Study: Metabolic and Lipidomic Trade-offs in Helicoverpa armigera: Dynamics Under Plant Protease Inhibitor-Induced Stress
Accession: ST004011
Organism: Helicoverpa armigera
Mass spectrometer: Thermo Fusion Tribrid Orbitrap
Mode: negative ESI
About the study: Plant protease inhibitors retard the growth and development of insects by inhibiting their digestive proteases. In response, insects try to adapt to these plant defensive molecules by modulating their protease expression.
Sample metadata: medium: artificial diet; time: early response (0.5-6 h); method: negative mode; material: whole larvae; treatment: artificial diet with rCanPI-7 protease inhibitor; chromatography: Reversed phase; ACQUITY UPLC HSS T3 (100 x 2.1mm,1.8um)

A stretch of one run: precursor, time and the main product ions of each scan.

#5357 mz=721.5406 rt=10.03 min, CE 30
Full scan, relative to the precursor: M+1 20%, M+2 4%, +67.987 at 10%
661.5190 100; 168.0427 15; 660.5164 12; 659.5135 4; 170.0467 3
78.9585 3

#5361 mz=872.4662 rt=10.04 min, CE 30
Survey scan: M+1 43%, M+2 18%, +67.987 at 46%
277.2171 100; 279.2327 68; 736.4940 24; 476.2802 6; 112.9855 5
419.8723 4; 396.8567 4; 798.2698 4; 444.8955 4; 769.8623 4
370.1188 4; 110.8937 4; 81.9455 3

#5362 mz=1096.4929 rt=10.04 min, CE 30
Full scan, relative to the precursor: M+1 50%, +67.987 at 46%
112.9854 100; 180.9725 25; 248.9600 14; 407.3829 10; 514.2774 8
443.8687 8; 936.7551 8; 989.5794 8; 801.3921 8; 426.9645 7
192.9460 7; 151.0233 7

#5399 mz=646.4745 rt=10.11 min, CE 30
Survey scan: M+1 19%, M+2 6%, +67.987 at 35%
281.2486 100; 296.2311 88; 295.2275 88; 282.2520 85; 600.4698 45
148.8295 31; 148.8367 24; 279.2328 18; 297.2430 18; 148.8237 17
148.8421 16; 148.8122 16; 148.8181 16; 298.2463 15; 578.4867 15
148.8478 14; 280.2357 13; 313.2371 12; 148.8538 11; 336.2237 11
277.2169 10; 92.1185 9

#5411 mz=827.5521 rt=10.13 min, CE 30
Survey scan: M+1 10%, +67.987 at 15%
280.2368 100; 278.2204 86; 279.2349 81; 277.2177 60; 281.2375 43
767.5321 15; 714.9067 11; 409.7787 10; 557.6948 10; 277.0864 10
802.9619 10; 406.4995 9; 101.0073 9; 351.8192 9; 168.0430 9
791.1989 9; 173.0109 9; 175.9767 8; 177.9595 8; 112.9850 8
209.9246 8

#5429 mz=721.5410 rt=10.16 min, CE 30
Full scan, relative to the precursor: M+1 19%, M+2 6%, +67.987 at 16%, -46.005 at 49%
661.5198 100; 168.0426 12; 660.5167 11; 671.5129 6; 341.1485 4
525.4451 4; 442.8973 4; 149.9259 4; 663.5316 4; 659.5125 3
164.0567 3; 295.2765 3; 419.3079 3

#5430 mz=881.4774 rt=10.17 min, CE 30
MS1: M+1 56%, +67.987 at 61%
279.2328 100; 745.5002 60; 255.2329 29; 112.9851 19; 838.0308 8
622.1159 7; 406.3902 6; 834.4165 6; 77.0491 6

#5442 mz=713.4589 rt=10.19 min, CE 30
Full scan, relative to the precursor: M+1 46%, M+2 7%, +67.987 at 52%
279.2327 100; 280.2361 95; 253.2171 90; 254.2204 65; 295.2274 42
112.9853 31; 281.2478 27; 599.4664 26; 577.4831 18; 645.4963 11
140.0112 10; 313.2386 6; 277.2167 5; 196.0373 4; 110.0727 4
407.1972 3; 226.7413 3; 317.2097 3; 345.7521 3; 226.1528 3

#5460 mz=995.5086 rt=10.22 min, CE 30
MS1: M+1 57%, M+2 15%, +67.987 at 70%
859.5322 100; 241.0116 25; 283.2637 17; 281.2477 14; 277.2170 14
419.2576 13; 279.2324 11; 593.2684 10; 311.1339 9; 134.1095 9
522.0392 8; 258.0421 7

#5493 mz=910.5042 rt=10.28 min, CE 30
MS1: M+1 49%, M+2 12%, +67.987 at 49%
112.9853 100; 651.0905 5; 409.4745 4; 367.8438 4; 367.2333 4
345.9077 4; 253.2416 3; 231.0878 3

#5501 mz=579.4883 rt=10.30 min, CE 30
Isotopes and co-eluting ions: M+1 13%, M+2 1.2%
281.2485 100; 282.2518 93; 296.2309 68; 283.2546 53; 295.2276 36
297.2344 29; 278.2201 17; 579.4944 13; 277.2177 11; 314.2413 11
171.1024 10; 313.2384 8; 172.1055 7; 279.2239 6; 315.2525 5
298.2458 4

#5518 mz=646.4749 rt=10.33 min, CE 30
140.0115 100; 282.2515 55; 281.2480 46; 296.2313 45; 295.2274 40
600.4695 30; 78.9585 21; 277.1221 20; 578.4875 16; 139.0062 14
314.2405 8; 278.1256 8; 303.2972 6; 141.0147 6; 554.5907 6
529.1859 6; 127.9093 5

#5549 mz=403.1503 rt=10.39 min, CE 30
173.4841 100; 173.4937 48; 174.4331 12; 86.5481 11; 83.1899 11
78.9303 10; 130.6122 10; 113.4825 10

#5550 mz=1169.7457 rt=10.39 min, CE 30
408.3674 100; 681.7668 93; 535.4078 92; 185.0371 86; 525.7285 83
223.9314 80; 122.0404 80; 452.3104 76; 121.8836 73; 199.0712 71

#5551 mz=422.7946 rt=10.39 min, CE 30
95.9317 100; 122.0487 99; 120.9042 98; 141.0077 96; 257.8018 88

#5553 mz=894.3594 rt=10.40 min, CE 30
112.9853 100; 279.2330 8

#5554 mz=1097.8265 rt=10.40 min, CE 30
332.7639 100; 517.7353 95; 529.3208 92; 86.9886 85; 369.3399 83
168.1154 75

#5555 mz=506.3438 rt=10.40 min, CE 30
414.1267 100; 406.8856 96; 373.9401 80; 229.0817 80; 288.6913 80
92.9011 74; 359.3588 73

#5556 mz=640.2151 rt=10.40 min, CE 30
173.4893 100; 617.5743 10; 169.5096 10; 166.7100 9; 624.9558 8
80.2440 8; 81.3214 8; 304.8766 8; 95.3285 8; 108.1686 8
108.1837 7

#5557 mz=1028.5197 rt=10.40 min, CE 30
611.9731 100; 830.4189 92; 776.6060 85; 729.1092 85; 409.4234 84
243.2258 83; 409.4513 83; 277.0112 80; 846.4242 80; 502.5602 76
270.7081 76; 278.6935 67

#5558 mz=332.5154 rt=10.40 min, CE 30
186.0877 100; 157.0514 99; 265.8070 98; 132.0512 91; 132.0660 88

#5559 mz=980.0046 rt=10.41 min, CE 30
148.8373 100; 148.8278 85; 148.8192 72; 148.8457 72; 148.8109 36
148.8541 30; 310.8271 24; 408.4350 24; 250.0471 23; 433.0289 22
98.9872 21; 719.5966 21; 266.0446 21; 84.0816 21; 211.8695 21
148.9433 20; 196.8202 19

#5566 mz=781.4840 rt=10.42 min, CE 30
277.2171 100; 278.2205 80; 255.2325 33; 256.2361 22; 713.4945 12
279.2327 4; 407.4152 4; 453.2825 4; 452.2784 4; 140.0114 3

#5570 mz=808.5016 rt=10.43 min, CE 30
280.2361 100; 279.2328 97; 281.2383 40; 283.2640 15; 740.5148 13
277.2173 12; 152.9954 9; 278.2200 7; 419.2558 6; 282.2529 5
478.2842 5; 437.2649 4; 196.0375 4; 477.2836 4; 301.2177 4
406.6855 4; 721.4774 4; 418.3275 4; 145.8349 4; 764.6483 3
78.9585 3

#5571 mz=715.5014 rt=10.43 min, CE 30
278.2205 100; 277.2171 58; 279.2223 49; 256.2361 31; 255.2327 25
257.2393 20; 280.2253 18; 454.2823 7; 258.2419 6; 140.0116 5
715.4991 5; 453.2825 4

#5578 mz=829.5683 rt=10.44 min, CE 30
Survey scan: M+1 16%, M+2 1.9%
280.2361 100; 279.2328 73; 281.2390 56; 282.2417 15; 769.5482 10

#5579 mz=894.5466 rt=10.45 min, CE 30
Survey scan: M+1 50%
112.9853 100; 279.2327 9

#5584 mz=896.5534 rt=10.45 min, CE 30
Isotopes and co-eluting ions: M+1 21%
112.9854 100; 113.9885 8; 114.9894 7; 279.2319 4; 280.2370 3
504.3088 3; 203.0269 3; 410.8383 3; 218.0661 3; 420.0193 3
756.3314 3

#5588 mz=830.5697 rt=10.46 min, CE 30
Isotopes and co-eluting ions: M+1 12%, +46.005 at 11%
280.2361 100; 281.2389 68; 279.2327 67; 282.2419 28; 770.5508 9
168.0427 5; 283.2445 5; 507.3188 4

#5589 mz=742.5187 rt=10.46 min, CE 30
279.2332 100; 280.2363 79; 281.2376 53; 282.2406 30; 277.2172 9
278.2203 8; 89.0239 8; 283.2448 6; 534.4864 5; 119.0347 5
504.4760 4; 101.0238 4; 87.0482 4; 325.3538 4; 281.2126 4
243.9467 4
